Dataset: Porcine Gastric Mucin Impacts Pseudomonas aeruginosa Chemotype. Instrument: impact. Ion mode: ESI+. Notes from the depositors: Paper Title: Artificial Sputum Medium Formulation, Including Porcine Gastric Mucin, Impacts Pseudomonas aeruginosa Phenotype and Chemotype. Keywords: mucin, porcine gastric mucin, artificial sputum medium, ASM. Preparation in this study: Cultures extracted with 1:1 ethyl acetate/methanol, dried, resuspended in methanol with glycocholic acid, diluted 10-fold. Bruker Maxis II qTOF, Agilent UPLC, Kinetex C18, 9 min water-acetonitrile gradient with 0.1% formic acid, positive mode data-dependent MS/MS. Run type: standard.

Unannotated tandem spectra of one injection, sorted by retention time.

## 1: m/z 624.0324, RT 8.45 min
LARGE [above 30% of base peak]: 622.0300. MEDIUM [10-30%]: 540.0060.

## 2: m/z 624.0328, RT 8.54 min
LARGE [above 30% of base peak]: 622.0292. MEDIUM [10-30%]: 540.0075. SMALL [below 10%]: 477.9893.

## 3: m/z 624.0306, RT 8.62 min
LARGE [above 30% of base peak]: 622.0289. MEDIUM [10-30%]: 540.0048.

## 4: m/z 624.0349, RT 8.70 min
LARGE [above 30% of base peak]: 622.0292. MEDIUM [10-30%]: 540.0054. SMALL [below 10%]: 477.9895; 558.0156.

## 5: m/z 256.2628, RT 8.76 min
LARGE [above 30% of base peak]: 175.0620. MEDIUM [10-30%]: 188.0697; 147.0654. SMALL [below 10%]: 130.0657; 176.0659.

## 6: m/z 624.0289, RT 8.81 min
LARGE [above 30% of base peak]: 622.0291. MEDIUM [10-30%]: 540.0064. SMALL [below 10%]: 558.0167; 477.9890.

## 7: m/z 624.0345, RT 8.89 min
LARGE [above 30% of base peak]: 622.0286. MEDIUM [10-30%]: 540.0067. SMALL [below 10%]: 477.9898.

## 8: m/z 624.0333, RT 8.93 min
LARGE [above 30% of base peak]: 622.0287. MEDIUM [10-30%]: 540.0053.

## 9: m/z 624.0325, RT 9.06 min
LARGE [above 30% of base peak]: 622.0292. MEDIUM [10-30%]: 540.0059. SMALL [below 10%]: 477.9893.

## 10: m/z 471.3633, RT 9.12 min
LARGE [above 30% of base peak]: 471.3620. MEDIUM [10-30%]: 363.1721. SMALL [below 10%]: 373.2017; 90.9783; 295.1994; 307.1080; 256.0581; 211.0982; 279.0523; 235.1277; 432.2403; 81.0658; 111.0801; 247.9737; 413.8026; 142.9690; 177.0177; 213.1593; 391.1761; 462.0692; 221.1183; 162.9069.

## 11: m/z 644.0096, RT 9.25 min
LARGE [above 30% of base peak]: 121.0131; 373.2948. MEDIUM [10-30%]: 283.2597; 391.3029; 626.5758; 640.5865; 105.0688; 123.0082; 642.4205; 211.0916. SMALL [below 10%]: 601.2151; 177.0162; 197.0806; 303.2241; 526.7877; 295.1508; 316.2445; 152.9902; 507.2589; 479.1852; 452.2645; 473.0840; 416.3103; 287.1438.

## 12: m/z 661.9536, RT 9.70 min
LARGE [above 30% of base peak]: 133.0828; 625.5740; 121.0116; 622.0317; 607.4018; 373.2941; 653.4476; 659.4085; 661.9518; 643.5736; 87.0429; 391.2980. MEDIUM [10-30%]: 144.0759; 166.0835; 107.9655; 267.2280; 436.8374; 504.1754; 524.9061; 186.1212; 254.1419; 336.2538; 375.2783; 261.1257; 452.8265; 210.1178; 215.1592; 646.3736; 283.2628; 465.2515; 520.6806; 658.4284; 434.0583; 389.1391; 402.8059; 529.9603.
